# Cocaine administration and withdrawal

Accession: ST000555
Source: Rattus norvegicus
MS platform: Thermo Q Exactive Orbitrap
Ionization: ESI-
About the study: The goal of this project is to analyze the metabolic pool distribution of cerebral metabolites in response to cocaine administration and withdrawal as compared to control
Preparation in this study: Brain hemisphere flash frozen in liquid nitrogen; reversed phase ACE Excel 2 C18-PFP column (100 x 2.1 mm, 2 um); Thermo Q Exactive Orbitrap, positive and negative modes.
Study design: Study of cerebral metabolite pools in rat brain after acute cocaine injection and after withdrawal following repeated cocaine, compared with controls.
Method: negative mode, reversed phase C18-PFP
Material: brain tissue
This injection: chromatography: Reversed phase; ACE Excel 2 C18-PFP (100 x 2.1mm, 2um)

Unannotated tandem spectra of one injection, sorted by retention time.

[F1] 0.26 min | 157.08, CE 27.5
95.09,1% 112.97,7% 127.02,1% 128.09,1% 137.92,1% 139.05,4% 157.08,100%

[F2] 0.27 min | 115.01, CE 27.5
71.02,2% 96.92,1% 114.98,100%

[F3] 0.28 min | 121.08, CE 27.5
77.09,4% 120.97,100%

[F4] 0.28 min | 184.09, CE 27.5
68.96,7% 71.04,6% 73.14,4% 88.99,60% 91.95,7% 101.09,31% 109.17,12% 110.04,5% 110.86,16% 114.96,4% 121.00,6% 123.07,13% 124.95,39% 126.00,7% 136.91,15% 138.98,79% 140.10,9% 141.01,41% 142.98,6% 146.42,5% 151.91,9% 153.12,7% 155.01,18% 164.98,100% 165.97,8% 167.16,8%

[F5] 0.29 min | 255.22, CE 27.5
188.15,4% 210.93,12% 233.92,9% 235.85,8% 236.90,100% 237.98,9% 246.77,13% 255.17,35%

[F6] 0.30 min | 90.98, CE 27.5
58.93,6% 70.96,8% 88.98,1% 90.91,100%

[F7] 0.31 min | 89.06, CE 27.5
87.95,11% 89.05,100%

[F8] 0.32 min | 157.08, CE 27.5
57.07,1% 59.04,1% 94.87,1% 100.82,1% 110.93,1% 112.03,2% 112.97,6% 114.97,1% 116.94,1% 129.10,1% 138.87,6% 157.05,100%

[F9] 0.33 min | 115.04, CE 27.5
58.95,1% 70.99,1% 96.88,1% 114.95,100%

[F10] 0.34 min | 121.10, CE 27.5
76.91,3% 120.84,100%

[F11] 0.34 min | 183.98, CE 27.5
57.02,9% 60.04,6% 69.06,5% 89.04,48% 93.12,12% 101.04,13% 102.31,7% 114.77,7% 124.22,4% 125.02,18% 137.06,5% 139.02,100% 139.65,6% 145.06,5% 150.93,5% 152.90,5% 164.96,77% 165.99,9%

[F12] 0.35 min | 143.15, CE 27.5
98.91,5% 111.99,1% 124.95,6% 126.16,1% 143.03,100%
